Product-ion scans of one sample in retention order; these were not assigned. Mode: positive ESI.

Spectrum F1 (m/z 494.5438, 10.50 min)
{"peak_mz": [226.953, 362.929, 158.966, 453.790, 492.545, 491.138, 436.472, 463.803, 425.131, 430.934, 464.283, 356.822, 90.975, 454.794], "rel": [1.000, 0.749, 0.498, 0.359, 0.281, 0.264, 0.225, 0.221, 0.208, 0.208, 0.208, 0.199, 0.191, 0.191]}

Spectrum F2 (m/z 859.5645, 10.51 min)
{"peak_mz": [441.297, 442.300, 315.158, 443.305, 226.951, 252.875], "rel": [1.000, 0.327, 0.083, 0.075, 0.065, 0.040]}

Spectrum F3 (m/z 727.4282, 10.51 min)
{"peak_mz": [441.293, 252.875, 226.951, 725.568, 725.480, 586.831, 524.826, 320.862, 657.373, 271.146, 285.267, 215.973, 309.162, 163.116], "rel": [1.000, 0.807, 0.733, 0.410, 0.385, 0.379, 0.366, 0.354, 0.329, 0.317, 0.317, 0.304, 0.298, 0.273]}

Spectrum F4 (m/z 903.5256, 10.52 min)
{"peak_mz": [226.951, 770.860, 362.923, 480.547, 430.916, 524.822, 702.866, 482.524, 481.542, 766.877, 158.967, 464.926, 900.641, 677.474], "rel": [1.000, 0.248, 0.222, 0.222, 0.161, 0.122, 0.120, 0.118, 0.116, 0.116, 0.102, 0.102, 0.100, 0.094]}

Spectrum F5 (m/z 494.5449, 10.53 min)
{"peak_mz": [226.953, 492.551, 491.304, 463.279, 362.933, 294.929, 318.794, 411.387, 488.720, 242.279, 425.136, 206.037, 492.502, 355.936], "rel": [1.000, 0.684, 0.633, 0.368, 0.360, 0.353, 0.338, 0.324, 0.324, 0.316, 0.309, 0.287, 0.287, 0.280]}

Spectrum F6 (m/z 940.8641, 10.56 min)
{"peak_mz": [522.600, 523.596, 524.593, 226.950, 566.889, 441.299, 498.907, 702.854, 351.015, 362.927, 760.992, 217.074, 645.362, 522.224], "rel": [1.000, 0.440, 0.263, 0.205, 0.134, 0.118, 0.110, 0.103, 0.093, 0.091, 0.091, 0.090, 0.090, 0.088]}

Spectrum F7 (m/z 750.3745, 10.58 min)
{"peak_mz": [709.379, 711.380, 710.383, 712.383, 746.847, 747.859, 683.441, 226.952, 655.327], "rel": [1.000, 0.544, 0.488, 0.233, 0.102, 0.051, 0.051, 0.042, 0.040]}

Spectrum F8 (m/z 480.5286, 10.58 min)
{"peak_mz": [441.297, 442.302, 232.136, 293.143, 305.167, 437.466, 288.274, 256.261, 435.229, 112.954, 346.999, 293.365, 474.906, 242.291], "rel": [1.000, 0.229, 0.058, 0.055, 0.054, 0.054, 0.053, 0.050, 0.049, 0.048, 0.047, 0.046, 0.046, 0.044]}

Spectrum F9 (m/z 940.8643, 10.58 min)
{"peak_mz": [522.596, 523.598, 226.952, 634.878, 158.962, 525.613, 362.928, 524.603, 498.825, 430.917, 440.987, 803.805, 359.882, 242.929], "rel": [1.000, 0.443, 0.314, 0.125, 0.124, 0.115, 0.110, 0.087, 0.085, 0.081, 0.081, 0.080, 0.077, 0.072]}

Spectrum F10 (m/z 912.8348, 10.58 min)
{"peak_mz": [494.564, 495.570, 226.947, 430.920, 496.584, 498.897, 704.855, 573.118, 605.904, 334.828, 444.299, 480.546, 158.968, 799.302], "rel": [1.000, 0.413, 0.296, 0.213, 0.145, 0.141, 0.120, 0.095, 0.092, 0.090, 0.090, 0.085, 0.081, 0.081]}

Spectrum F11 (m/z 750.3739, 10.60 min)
{"peak_mz": [709.380, 711.379, 710.383, 712.383, 746.847, 226.954, 713.385, 747.847, 694.349], "rel": [1.000, 0.527, 0.386, 0.195, 0.075, 0.061, 0.053, 0.045, 0.042]}

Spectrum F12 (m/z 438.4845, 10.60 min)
{"peak_mz": [300.985, 369.240, 226.955, 336.875, 436.189, 395.770, 436.405, 155.070, 214.254, 430.389, 389.864, 393.208, 399.206, 216.040], "rel": [1.000, 0.757, 0.682, 0.682, 0.682, 0.666, 0.666, 0.651, 0.651, 0.636, 0.606, 0.606, 0.606, 0.591]}

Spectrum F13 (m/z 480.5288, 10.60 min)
{"peak_mz": [441.298, 442.301, 247.211, 477.270, 416.006, 242.288, 226.942, 243.288, 254.284, 443.309, 142.049, 143.106, 123.117, 357.176], "rel": [1.000, 0.444, 0.082, 0.077, 0.076, 0.074, 0.071, 0.071, 0.071, 0.067, 0.065, 0.064, 0.063, 0.063]}

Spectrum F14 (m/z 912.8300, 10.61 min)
{"peak_mz": [494.566, 495.567, 226.952, 496.572, 160.965, 202.957, 574.124, 227.949, 326.868, 910.644, 432.924, 441.289, 524.371, 209.039], "rel": [1.000, 0.323, 0.252, 0.090, 0.080, 0.080, 0.073, 0.071, 0.068, 0.068, 0.066, 0.066, 0.063, 0.061]}

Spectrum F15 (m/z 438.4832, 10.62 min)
{"peak_mz": [371.172, 184.895, 152.946, 236.990, 435.773, 406.211, 265.918, 180.110, 371.233, 371.812, 161.033, 190.173, 310.167, 315.142], "rel": [1.000, 0.725, 0.675, 0.625, 0.625, 0.600, 0.588, 0.575, 0.563, 0.563, 0.550, 0.537, 0.537, 0.537]}

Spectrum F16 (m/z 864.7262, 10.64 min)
{"peak_mz": [442.301, 441.296, 443.303, 592.807, 388.855, 226.952, 860.535, 861.530, 588.878, 800.507, 320.861, 481.844, 250.885, 456.832], "rel": [1.000, 0.351, 0.316, 0.273, 0.244, 0.211, 0.190, 0.132, 0.107, 0.107, 0.103, 0.103, 0.101, 0.101]}

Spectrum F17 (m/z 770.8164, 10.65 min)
{"peak_mz": [226.952, 430.917, 566.890, 498.899, 158.962, 362.925, 702.852, 749.509, 634.870, 165.020, 393.207, 359.881, 498.847, 353.278], "rel": [1.000, 0.378, 0.272, 0.227, 0.197, 0.188, 0.151, 0.134, 0.132, 0.121, 0.117, 0.114, 0.114, 0.112]}

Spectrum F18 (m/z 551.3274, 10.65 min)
{"peak_mz": [549.339, 186.089, 532.666, 130.163, 362.923, 198.188, 379.919, 492.541, 532.482, 548.366, 409.849, 507.284, 332.799, 441.307], "rel": [1.000, 0.761, 0.718, 0.634, 0.634, 0.606, 0.606, 0.606, 0.606, 0.606, 0.592, 0.592, 0.535, 0.535]}

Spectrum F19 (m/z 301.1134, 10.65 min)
{"peak_mz": [184.900, 298.346, 258.278, 299.099, 299.178, 291.228, 185.891, 299.223], "rel": [1.000, 0.674, 0.616, 0.616, 0.488, 0.476, 0.453, 0.442]}

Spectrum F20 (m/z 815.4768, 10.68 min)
{"peak_mz": [200.955, 226.950, 342.878, 737.534, 432.928, 384.726, 443.851, 320.863, 592.821, 174.947, 612.857, 524.823, 395.323, 260.886], "rel": [1.000, 0.950, 0.800, 0.750, 0.725, 0.675, 0.675, 0.613, 0.613, 0.600, 0.600, 0.588, 0.562, 0.550]}

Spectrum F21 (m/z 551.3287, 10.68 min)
{"peak_mz": [481.255, 549.285, 158.961, 287.142, 548.858, 519.443, 549.412, 121.037, 226.951, 244.116, 470.216, 156.076, 393.145, 549.141], "rel": [1.000, 0.660, 0.650, 0.524, 0.495, 0.476, 0.476, 0.456, 0.456, 0.456, 0.456, 0.437, 0.427, 0.427]}

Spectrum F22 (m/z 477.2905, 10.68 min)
{"peak_mz": [475.322, 341.052, 361.871, 458.248, 427.722, 380.137, 304.966, 459.283, 340.252, 270.977, 273.094, 289.001, 320.865, 474.165], "rel": [1.000, 0.492, 0.385, 0.362, 0.354, 0.338, 0.331, 0.331, 0.323, 0.308, 0.300, 0.292, 0.292, 0.292]}

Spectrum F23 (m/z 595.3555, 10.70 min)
{"peak_mz": [226.953, 525.292, 173.077, 252.879, 526.289, 516.521, 251.154, 257.103, 569.437, 592.632, 193.086, 227.952, 492.542, 593.390], "rel": [1.000, 0.688, 0.600, 0.523, 0.435, 0.329, 0.318, 0.318, 0.318, 0.306, 0.288, 0.282, 0.276, 0.271]}

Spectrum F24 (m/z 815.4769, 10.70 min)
{"peak_mz": [226.952, 813.511, 647.919, 612.866, 722.936, 430.918, 406.950, 412.785, 197.970, 480.186, 522.614, 354.893, 634.888, 213.140], "rel": [1.000, 0.987, 0.734, 0.709, 0.658, 0.633, 0.620, 0.620, 0.608, 0.608, 0.608, 0.582, 0.570, 0.557]}

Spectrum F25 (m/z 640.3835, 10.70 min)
{"peak_mz": [638.357, 637.387, 570.315, 370.777, 594.397, 341.141, 605.419, 271.160, 447.948, 446.921, 337.138, 514.302, 283.278, 363.937], "rel": [1.000, 0.957, 0.869, 0.797, 0.797, 0.768, 0.725, 0.710, 0.710, 0.696, 0.681, 0.681, 0.666, 0.652]}

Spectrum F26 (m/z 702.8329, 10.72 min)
{"peak_mz": [226.952, 430.914, 158.962, 498.901, 567.891, 294.945, 362.925, 265.960, 227.955, 619.554, 364.992, 284.813, 285.136, 399.221], "rel": [1.000, 0.827, 0.350, 0.341, 0.193, 0.175, 0.150, 0.141, 0.139, 0.132, 0.123, 0.117, 0.117, 0.117]}

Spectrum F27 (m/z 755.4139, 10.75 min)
{"peak_mz": [711.379, 712.380, 710.383, 713.383, 695.353, 714.385, 694.349, 709.382, 696.362, 226.953, 158.962], "rel": [1.000, 0.778, 0.485, 0.281, 0.158, 0.089, 0.086, 0.084, 0.080, 0.078, 0.047]}

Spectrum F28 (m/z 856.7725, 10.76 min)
{"peak_mz": [441.297, 226.951, 438.500, 442.299, 439.504, 158.964, 440.509, 838.847, 854.598, 325.936, 320.864, 446.891, 774.612, 596.834], "rel": [1.000, 0.574, 0.475, 0.196, 0.173, 0.138, 0.127, 0.108, 0.093, 0.088, 0.086, 0.085, 0.077, 0.076]}

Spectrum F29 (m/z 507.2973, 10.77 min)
{"peak_mz": [441.297, 442.300, 505.334, 276.157, 419.255, 417.239, 292.245, 505.122, 243.122, 210.122, 421.224, 287.153, 175.097, 322.865], "rel": [1.000, 0.595, 0.486, 0.419, 0.379, 0.365, 0.351, 0.345, 0.338, 0.324, 0.318, 0.311, 0.304, 0.304]}

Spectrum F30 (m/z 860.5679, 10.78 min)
{"peak_mz": [441.297, 442.300, 438.504, 226.949, 439.506, 158.963, 265.970, 315.298, 270.995, 256.988, 242.922, 443.300, 143.075, 430.916], "rel": [1.000, 0.397, 0.256, 0.225, 0.149, 0.106, 0.100, 0.079, 0.075, 0.065, 0.062, 0.062, 0.061, 0.061]}

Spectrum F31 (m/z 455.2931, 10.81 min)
{"peak_mz": [453.776, 320.862, 453.298, 254.286, 202.215, 226.251, 252.891, 182.888, 413.979, 147.081, 452.238, 327.760, 415.052, 453.229], "rel": [1.000, 0.863, 0.750, 0.687, 0.625, 0.562, 0.550, 0.525, 0.525, 0.512, 0.512, 0.500, 0.500, 0.500]}

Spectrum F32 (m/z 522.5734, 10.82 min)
{"peak_mz": [455.312, 320.863, 184.887, 409.209, 322.885, 520.327, 388.849, 408.055, 456.544, 485.285, 252.882, 503.320, 450.462, 453.208], "rel": [1.000, 0.962, 0.817, 0.539, 0.519, 0.519, 0.481, 0.481, 0.481, 0.471, 0.452, 0.452, 0.442, 0.433]}

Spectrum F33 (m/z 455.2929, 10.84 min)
{"peak_mz": [453.237, 315.158, 453.789, 373.161, 419.268, 172.874, 328.085, 320.862, 409.782, 351.698, 119.083, 352.284, 419.447, 385.171], "rel": [1.000, 0.430, 0.430, 0.414, 0.406, 0.398, 0.398, 0.391, 0.391, 0.383, 0.359, 0.344, 0.344, 0.336]}

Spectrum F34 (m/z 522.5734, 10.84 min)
{"peak_mz": [270.315, 455.312, 456.309, 388.845, 520.580, 520.324, 441.275, 186.889, 240.285, 190.907, 504.302, 519.592, 184.892, 268.293], "rel": [1.000, 0.882, 0.597, 0.532, 0.532, 0.403, 0.387, 0.307, 0.296, 0.274, 0.274, 0.274, 0.264, 0.264]}

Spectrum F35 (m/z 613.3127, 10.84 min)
{"peak_mz": [135.001, 510.864, 276.154, 362.924, 611.428, 227.212, 226.952, 285.278, 311.936, 558.542, 609.659, 218.120, 493.563, 567.553], "rel": [1.000, 0.691, 0.667, 0.631, 0.619, 0.608, 0.595, 0.583, 0.524, 0.512, 0.512, 0.500, 0.500, 0.476]}

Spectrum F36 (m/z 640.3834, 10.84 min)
{"peak_mz": [569.315, 197.975, 575.499, 301.170, 287.133, 511.426, 213.151, 328.316, 265.968, 335.958, 437.160, 357.315, 637.298, 155.070], "rel": [1.000, 0.873, 0.841, 0.809, 0.778, 0.778, 0.746, 0.746, 0.730, 0.730, 0.730, 0.714, 0.714, 0.698]}

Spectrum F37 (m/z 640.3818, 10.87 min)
{"peak_mz": [265.972, 570.327, 607.390, 226.954, 373.157, 311.283, 469.302, 557.278, 384.211, 323.172, 525.302, 571.324, 566.904, 575.370], "rel": [1.000, 0.753, 0.704, 0.679, 0.642, 0.617, 0.617, 0.617, 0.605, 0.593, 0.593, 0.593, 0.580, 0.580]}

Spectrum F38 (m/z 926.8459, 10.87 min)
{"peak_mz": [494.566, 495.565, 226.952, 430.911, 362.932, 923.021, 158.964, 510.575, 174.942, 498.901, 583.861, 337.237, 533.086, 455.305], "rel": [1.000, 0.308, 0.103, 0.090, 0.087, 0.081, 0.075, 0.069, 0.061, 0.058, 0.058, 0.057, 0.054, 0.053]}

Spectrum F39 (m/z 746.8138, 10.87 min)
{"peak_mz": [709.381, 710.383, 711.380, 693.347], "rel": [1.000, 0.282, 0.101, 0.058]}

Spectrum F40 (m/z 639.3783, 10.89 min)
{"peak_mz": [637.406, 226.953, 265.962, 570.311, 430.916, 569.313, 637.465, 296.990, 107.967, 334.329, 302.192, 366.897, 122.099, 302.219], "rel": [1.000, 0.895, 0.771, 0.714, 0.695, 0.686, 0.666, 0.543, 0.524, 0.524, 0.495, 0.495, 0.486, 0.476]}

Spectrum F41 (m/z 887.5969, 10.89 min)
{"peak_mz": [455.313, 456.316, 226.955, 454.499, 457.315, 158.960, 456.855, 362.919, 252.879, 494.575, 329.247, 498.923, 812.836, 455.496], "rel": [1.000, 0.327, 0.229, 0.114, 0.109, 0.098, 0.098, 0.088, 0.084, 0.077, 0.075, 0.075, 0.074, 0.071]}

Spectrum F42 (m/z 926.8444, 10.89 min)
{"peak_mz": [494.566, 226.952, 495.572, 362.923, 496.573, 430.913, 247.997, 404.917, 566.993, 317.926, 598.830, 314.977, 760.810, 225.157], "rel": [1.000, 0.257, 0.161, 0.141, 0.101, 0.071, 0.053, 0.052, 0.052, 0.050, 0.050, 0.049, 0.049, 0.047]}

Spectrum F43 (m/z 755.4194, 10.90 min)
{"peak_mz": [711.380, 712.381, 710.381, 713.388, 695.349, 226.953, 696.347], "rel": [1.000, 0.568, 0.342, 0.151, 0.078, 0.051, 0.045]}

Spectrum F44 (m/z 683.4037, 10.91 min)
{"peak_mz": [226.952, 447.902, 679.470, 573.833, 363.941, 347.095, 651.413, 680.508, 157.996, 412.813, 441.300, 456.821, 566.891, 428.290], "rel": [1.000, 0.931, 0.890, 0.822, 0.794, 0.767, 0.753, 0.753, 0.740, 0.726, 0.726, 0.726, 0.726, 0.685]}

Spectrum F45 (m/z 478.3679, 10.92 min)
{"peak_mz": [441.300, 275.161, 416.286, 180.092, 149.029, 476.234, 177.107, 476.338, 242.280, 476.794, 188.109, 388.855, 364.890, 228.953], "rel": [1.000, 0.283, 0.239, 0.207, 0.199, 0.199, 0.188, 0.181, 0.177, 0.174, 0.170, 0.167, 0.163, 0.152]}

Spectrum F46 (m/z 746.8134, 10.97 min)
{"peak_mz": [709.381, 710.383, 711.380, 693.349], "rel": [1.000, 0.339, 0.120, 0.060]}

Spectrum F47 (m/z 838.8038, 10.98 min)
{"peak_mz": [226.951, 158.965, 702.865, 566.885, 265.961, 430.915, 362.926, 227.952, 634.872, 770.848, 388.860, 313.146, 463.862, 710.418], "rel": [1.000, 0.436, 0.405, 0.385, 0.295, 0.272, 0.224, 0.150, 0.150, 0.133, 0.118, 0.098, 0.098, 0.098]}

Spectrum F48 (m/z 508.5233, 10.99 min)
{"peak_mz": [441.300, 505.335, 200.952, 256.259, 442.298, 437.233, 506.128, 506.293, 305.108, 423.156, 158.961, 441.228, 441.339, 471.761], "rel": [1.000, 0.672, 0.656, 0.588, 0.519, 0.496, 0.489, 0.458, 0.420, 0.420, 0.412, 0.412, 0.405, 0.397]}

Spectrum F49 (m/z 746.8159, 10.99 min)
{"peak_mz": [709.379, 710.383, 711.378], "rel": [1.000, 0.264, 0.111]}

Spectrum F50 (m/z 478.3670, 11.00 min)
{"peak_mz": [475.307, 441.297, 459.285, 97.100, 243.948, 242.306, 407.162, 177.075, 475.187, 221.139, 389.408, 141.130, 409.301, 127.111], "rel": [1.000, 0.730, 0.730, 0.618, 0.618, 0.584, 0.584, 0.562, 0.551, 0.528, 0.528, 0.517, 0.506, 0.494]}

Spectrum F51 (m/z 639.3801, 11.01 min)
{"peak_mz": [569.312, 637.391, 586.554, 432.926, 433.369, 438.151, 223.058, 347.172, 635.723, 160.961, 364.980, 452.295, 302.176, 525.326], "rel": [1.000, 0.823, 0.709, 0.684, 0.684, 0.659, 0.646, 0.646, 0.633, 0.595, 0.595, 0.595, 0.583, 0.583]}

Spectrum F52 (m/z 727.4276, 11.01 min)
{"peak_mz": [685.429, 226.951, 206.991, 158.962, 252.874, 320.861, 231.183, 457.325, 228.955, 244.127, 456.341, 680.432, 362.930, 297.232], "rel": [1.000, 0.601, 0.478, 0.471, 0.434, 0.427, 0.398, 0.398, 0.377, 0.377, 0.369, 0.369, 0.340, 0.333]}

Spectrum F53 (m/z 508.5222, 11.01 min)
{"peak_mz": [256.270, 437.226, 222.915, 506.553, 506.265, 306.888, 469.317, 442.302, 284.293, 423.163, 184.068, 257.266, 304.999, 429.318], "rel": [1.000, 0.969, 0.906, 0.906, 0.859, 0.828, 0.813, 0.782, 0.766, 0.734, 0.719, 0.719, 0.719, 0.719]}

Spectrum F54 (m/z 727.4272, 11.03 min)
{"peak_mz": [592.809, 226.951, 417.293, 430.919, 524.827, 685.436, 725.369, 371.178, 593.037, 158.966, 265.950, 725.407, 657.372, 282.831], "rel": [1.000, 0.624, 0.568, 0.568, 0.568, 0.544, 0.536, 0.464, 0.464, 0.448, 0.448, 0.440, 0.424, 0.416]}

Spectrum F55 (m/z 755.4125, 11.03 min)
{"peak_mz": [711.380, 712.380, 710.381, 713.381, 695.346, 752.410], "rel": [1.000, 0.601, 0.376, 0.174, 0.063, 0.049]}

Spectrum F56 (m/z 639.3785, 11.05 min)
{"peak_mz": [569.311, 430.914, 226.947, 637.368, 637.435, 311.298, 570.396, 310.311, 94.065, 252.910, 255.220, 450.226, 487.756, 598.397], "rel": [1.000, 0.715, 0.611, 0.603, 0.548, 0.452, 0.452, 0.437, 0.429, 0.421, 0.397, 0.397, 0.397, 0.389]}

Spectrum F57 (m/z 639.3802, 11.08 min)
{"peak_mz": [226.950, 333.957, 430.915, 570.320, 301.182, 159.969, 255.223, 388.871, 418.929, 507.126, 203.068, 254.281, 471.235, 163.968], "rel": [1.000, 0.687, 0.687, 0.656, 0.626, 0.535, 0.525, 0.525, 0.505, 0.505, 0.495, 0.485, 0.475, 0.465]}

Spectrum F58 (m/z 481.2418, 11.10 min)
{"peak_mz": [441.298, 478.286, 442.301, 479.240, 478.499, 478.808, 211.136, 298.181, 226.948, 243.936, 364.909, 379.469, 122.095, 127.151], "rel": [1.000, 0.415, 0.410, 0.301, 0.276, 0.236, 0.228, 0.228, 0.224, 0.211, 0.211, 0.207, 0.195, 0.191]}

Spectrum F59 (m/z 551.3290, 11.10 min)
{"peak_mz": [497.278, 508.544, 498.283, 509.550, 481.264, 475.288, 465.248, 199.091, 482.270, 548.577, 122.097, 499.285, 226.949, 441.217], "rel": [1.000, 0.372, 0.198, 0.175, 0.149, 0.114, 0.103, 0.089, 0.089, 0.086, 0.078, 0.071, 0.069, 0.068]}

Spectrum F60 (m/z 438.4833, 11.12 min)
{"peak_mz": [242.288, 173.018, 372.165, 435.163, 436.178, 435.298, 232.894, 299.054, 371.155, 174.808, 242.846, 369.046, 265.962, 288.304], "rel": [1.000, 0.879, 0.879, 0.845, 0.845, 0.810, 0.759, 0.759, 0.759, 0.741, 0.724, 0.724, 0.707, 0.707]}

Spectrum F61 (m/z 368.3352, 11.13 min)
{"peak_mz": [282.317, 326.341, 283.316, 327.349, 308.330, 252.871, 202.042, 301.165, 187.058, 366.274, 267.159, 162.999, 283.120, 301.213], "rel": [1.000, 0.842, 0.558, 0.210, 0.194, 0.192, 0.174, 0.154, 0.141, 0.136, 0.133, 0.130, 0.128, 0.125]}

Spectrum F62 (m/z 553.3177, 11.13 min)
{"peak_mz": [497.277, 551.354, 498.280, 508.539, 509.542, 550.630, 551.636, 499.292, 441.213, 442.223, 221.155, 551.466, 215.090, 550.576], "rel": [1.000, 0.835, 0.512, 0.437, 0.224, 0.215, 0.147, 0.117, 0.109, 0.090, 0.079, 0.072, 0.071, 0.069]}

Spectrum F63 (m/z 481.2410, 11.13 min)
{"peak_mz": [441.297, 273.221, 329.659, 239.150, 368.385, 271.077, 479.353, 457.863, 478.769, 267.918, 150.094, 231.027, 239.252, 267.172], "rel": [1.000, 0.406, 0.339, 0.303, 0.297, 0.279, 0.261, 0.254, 0.248, 0.236, 0.224, 0.224, 0.224, 0.218]}

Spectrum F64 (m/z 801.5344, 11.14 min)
{"peak_mz": [226.951, 799.479, 362.932, 498.910, 158.965, 694.457, 688.465, 216.928, 439.512, 320.868, 363.928, 399.150, 230.991, 702.964], "rel": [1.000, 0.502, 0.367, 0.278, 0.257, 0.257, 0.249, 0.228, 0.228, 0.219, 0.211, 0.207, 0.203, 0.203]}

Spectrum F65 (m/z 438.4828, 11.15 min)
{"peak_mz": [371.160, 406.217, 272.870, 332.281, 321.871, 435.284, 171.813, 373.119, 226.967, 435.245, 253.123, 436.285, 304.970, 436.327], "rel": [1.000, 0.586, 0.468, 0.468, 0.441, 0.441, 0.432, 0.424, 0.414, 0.414, 0.396, 0.396, 0.387, 0.369]}

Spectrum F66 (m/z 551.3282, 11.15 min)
{"peak_mz": [508.548, 509.550, 481.270, 549.573, 465.248, 510.553, 298.343, 284.292, 548.580, 549.482, 256.263, 548.862, 497.278, 227.982], "rel": [1.000, 0.392, 0.315, 0.286, 0.228, 0.213, 0.202, 0.177, 0.175, 0.157, 0.151, 0.133, 0.129, 0.117]}

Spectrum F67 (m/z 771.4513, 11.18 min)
{"peak_mz": [226.953, 430.919, 498.901, 566.894, 158.966, 634.881, 362.926, 567.895, 469.919, 113.136, 465.232, 356.203, 227.006, 477.569], "rel": [1.000, 0.344, 0.338, 0.323, 0.315, 0.230, 0.193, 0.127, 0.117, 0.110, 0.109, 0.093, 0.091, 0.088]}

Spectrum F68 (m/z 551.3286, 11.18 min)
{"peak_mz": [508.547, 481.266, 482.263, 509.552, 171.091, 483.271, 549.267, 465.251, 159.964, 184.886, 265.951, 549.578, 186.087, 188.093], "rel": [1.000, 0.416, 0.342, 0.342, 0.201, 0.181, 0.175, 0.171, 0.168, 0.161, 0.161, 0.161, 0.154, 0.154]}

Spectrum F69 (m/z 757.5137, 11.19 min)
{"peak_mz": [712.384, 755.456, 713.388, 226.949, 714.396, 753.584, 158.965, 265.961, 690.395, 242.924, 286.945, 447.904, 546.380, 711.387], "rel": [1.000, 0.673, 0.442, 0.280, 0.267, 0.261, 0.238, 0.221, 0.165, 0.162, 0.162, 0.162, 0.148, 0.148]}

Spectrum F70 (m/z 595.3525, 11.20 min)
{"peak_mz": [362.925, 457.839, 173.076, 492.541, 184.887, 593.371, 252.877, 158.961, 593.636, 293.243, 441.786, 456.834, 525.291, 526.346], "rel": [1.000, 0.657, 0.584, 0.504, 0.496, 0.489, 0.453, 0.438, 0.431, 0.379, 0.379, 0.372, 0.365, 0.365]}

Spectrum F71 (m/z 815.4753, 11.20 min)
{"peak_mz": [226.953, 812.605, 813.581, 362.932, 389.802, 617.478, 811.730, 265.970, 266.955, 399.255, 200.950, 243.932, 337.837, 460.915], "rel": [1.000, 0.905, 0.798, 0.714, 0.667, 0.595, 0.595, 0.571, 0.571, 0.548, 0.536, 0.524, 0.524, 0.524]}

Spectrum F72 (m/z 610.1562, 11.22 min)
{"peak_mz": [355.070, 266.996, 356.069, 281.055, 221.086, 282.311, 372.103, 268.004, 299.058, 158.969, 226.953, 147.066, 454.497, 200.952], "rel": [1.000, 0.419, 0.374, 0.345, 0.308, 0.254, 0.211, 0.174, 0.169, 0.165, 0.161, 0.157, 0.151, 0.149]}

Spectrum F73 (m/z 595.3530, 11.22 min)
{"peak_mz": [226.950, 525.290, 294.941, 456.836, 526.299, 320.854, 362.925, 184.895, 480.775, 456.868, 463.876, 333.712, 255.239, 484.926], "rel": [1.000, 0.925, 0.507, 0.479, 0.439, 0.426, 0.426, 0.419, 0.385, 0.365, 0.358, 0.345, 0.338, 0.338]}

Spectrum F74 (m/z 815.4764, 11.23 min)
{"peak_mz": [226.954, 472.906, 813.745, 150.100, 401.940, 362.929, 430.905, 677.874, 469.940, 133.985, 265.962, 242.927, 336.828, 378.904], "rel": [1.000, 0.986, 0.863, 0.849, 0.849, 0.835, 0.794, 0.753, 0.740, 0.726, 0.726, 0.685, 0.657, 0.657]}

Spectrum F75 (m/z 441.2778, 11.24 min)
{"peak_mz": [438.502, 439.506, 438.239, 275.110, 371.235, 439.284, 95.089], "rel": [1.000, 0.660, 0.106, 0.053, 0.048, 0.045, 0.042]}

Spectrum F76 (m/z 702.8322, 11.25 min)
{"peak_mz": [226.952, 430.913, 158.963, 362.926, 566.888, 498.898, 401.941, 265.959, 363.933, 294.938, 699.733, 297.906, 633.955, 175.957], "rel": [1.000, 0.534, 0.347, 0.206, 0.159, 0.134, 0.126, 0.117, 0.111, 0.088, 0.088, 0.080, 0.080, 0.079]}

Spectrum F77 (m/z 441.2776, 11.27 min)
{"peak_mz": [438.500, 439.502, 438.237, 439.240, 140.082, 212.245, 355.218, 371.197, 214.250, 199.133, 439.324, 226.961, 268.292, 340.878], "rel": [1.000, 0.666, 0.169, 0.108, 0.100, 0.087, 0.084, 0.078, 0.071, 0.070, 0.070, 0.068, 0.066, 0.066]}

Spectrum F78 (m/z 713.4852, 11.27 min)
{"peak_mz": [711.426, 226.951, 158.962, 442.864, 129.989, 175.957, 431.305, 463.780, 616.778, 252.878, 296.190, 277.143, 494.588, 577.408], "rel": [1.000, 0.431, 0.375, 0.280, 0.272, 0.259, 0.229, 0.216, 0.211, 0.207, 0.207, 0.198, 0.194, 0.194]}

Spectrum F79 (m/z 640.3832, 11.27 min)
{"peak_mz": [283.262, 401.935, 136.111, 158.963, 556.815, 469.317, 481.267, 298.995, 377.061, 638.211, 312.304, 569.308, 183.103, 185.085], "rel": [1.000, 0.821, 0.795, 0.782, 0.692, 0.667, 0.667, 0.654, 0.654, 0.654, 0.641, 0.641, 0.615, 0.615]}

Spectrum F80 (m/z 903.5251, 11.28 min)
{"peak_mz": [226.950, 430.921, 362.926, 770.848, 265.960, 158.963, 634.875, 702.866, 566.889, 460.229, 469.924, 452.516, 197.980, 167.857], "rel": [1.000, 0.423, 0.278, 0.190, 0.174, 0.165, 0.147, 0.121, 0.100, 0.088, 0.087, 0.085, 0.078, 0.075]}

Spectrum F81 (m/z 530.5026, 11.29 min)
{"peak_mz": [226.952, 527.289, 528.546, 430.906, 158.965, 140.140, 265.963, 230.927, 527.839, 465.221, 463.281, 523.609, 276.805, 485.358], "rel": [1.000, 0.455, 0.271, 0.259, 0.220, 0.204, 0.204, 0.196, 0.192, 0.188, 0.180, 0.177, 0.173, 0.173]}

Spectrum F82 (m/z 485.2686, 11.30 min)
{"peak_mz": [482.527, 442.300, 483.261, 441.293, 482.254, 122.094, 419.943, 291.235, 317.947, 214.189, 226.250, 258.277, 349.174, 284.809], "rel": [1.000, 0.987, 0.620, 0.607, 0.426, 0.342, 0.342, 0.329, 0.316, 0.310, 0.297, 0.297, 0.297, 0.290]}

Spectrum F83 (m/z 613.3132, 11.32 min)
{"peak_mz": [610.189, 611.191, 285.005, 267.999, 266.990, 108.081, 355.065, 356.067, 240.105, 345.917, 149.044, 151.052, 221.087, 136.114], "rel": [1.000, 0.990, 0.862, 0.802, 0.644, 0.584, 0.584, 0.584, 0.525, 0.515, 0.505, 0.505, 0.485, 0.475]}

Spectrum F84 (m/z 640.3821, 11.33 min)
{"peak_mz": [226.958, 283.261, 122.097, 402.925, 569.307, 625.599, 199.091, 329.156, 573.385, 350.232, 107.074, 135.119, 553.310, 570.300], "rel": [1.000, 0.836, 0.673, 0.558, 0.558, 0.538, 0.519, 0.519, 0.500, 0.490, 0.481, 0.471, 0.461, 0.461]}

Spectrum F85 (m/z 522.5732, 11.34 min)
{"peak_mz": [480.515, 270.316, 520.580, 388.840, 520.357, 518.836, 520.823, 252.880, 184.887, 271.318, 455.308, 320.864, 519.335, 303.103], "rel": [1.000, 0.676, 0.561, 0.370, 0.353, 0.347, 0.341, 0.329, 0.312, 0.295, 0.295, 0.289, 0.283, 0.266]}

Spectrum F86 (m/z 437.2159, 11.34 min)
{"peak_mz": [216.923, 435.292, 254.868, 435.219, 406.209, 347.178, 186.891, 291.120, 315.066, 434.429, 179.180, 371.169, 236.983, 393.154], "rel": [1.000, 1.000, 0.912, 0.912, 0.842, 0.807, 0.789, 0.772, 0.772, 0.772, 0.754, 0.737, 0.719, 0.719]}

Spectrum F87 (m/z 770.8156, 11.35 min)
{"peak_mz": [226.953, 430.912, 498.897, 294.939, 566.890, 634.881, 158.964, 702.935, 362.926, 567.902, 592.832, 769.307, 265.961, 325.036], "rel": [1.000, 0.248, 0.195, 0.179, 0.179, 0.174, 0.127, 0.127, 0.125, 0.092, 0.092, 0.091, 0.088, 0.085]}

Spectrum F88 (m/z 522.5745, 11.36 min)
{"peak_mz": [480.515, 184.886, 270.316, 441.291, 520.585, 455.315, 485.297, 464.518, 184.991, 483.349, 271.976, 481.511, 485.785, 195.897], "rel": [1.000, 0.176, 0.173, 0.171, 0.169, 0.149, 0.147, 0.142, 0.140, 0.140, 0.137, 0.132, 0.130, 0.125]}

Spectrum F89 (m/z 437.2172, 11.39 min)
{"peak_mz": [214.251, 158.963, 184.887, 408.027, 435.227, 144.032, 242.282, 307.313, 214.219, 270.314, 200.104, 252.874, 147.081, 301.175], "rel": [1.000, 0.969, 0.927, 0.646, 0.614, 0.552, 0.510, 0.490, 0.479, 0.479, 0.469, 0.437, 0.416, 0.416]}

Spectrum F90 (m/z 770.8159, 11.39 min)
{"peak_mz": [226.952, 362.925, 634.876, 430.915, 566.883, 498.901, 158.965, 635.899, 766.546, 767.412, 524.175, 294.931, 702.852, 399.735], "rel": [1.000, 0.720, 0.617, 0.399, 0.368, 0.285, 0.251, 0.194, 0.182, 0.156, 0.139, 0.129, 0.127, 0.122]}

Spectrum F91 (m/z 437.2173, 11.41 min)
{"peak_mz": [184.899, 320.856, 301.179, 321.296, 331.178, 329.179, 434.751, 228.250, 303.151, 395.960, 165.013, 184.882, 371.790, 435.274], "rel": [1.000, 0.833, 0.703, 0.631, 0.595, 0.571, 0.571, 0.560, 0.548, 0.548, 0.524, 0.512, 0.500, 0.500]}

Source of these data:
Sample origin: Cyanobacteria
Acquired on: maXis
Preparation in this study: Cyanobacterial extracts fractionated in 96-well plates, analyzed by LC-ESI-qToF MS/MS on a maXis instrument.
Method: LC-ESI-qToF MS/MS, maXis
Dataset: Cyanobacteria
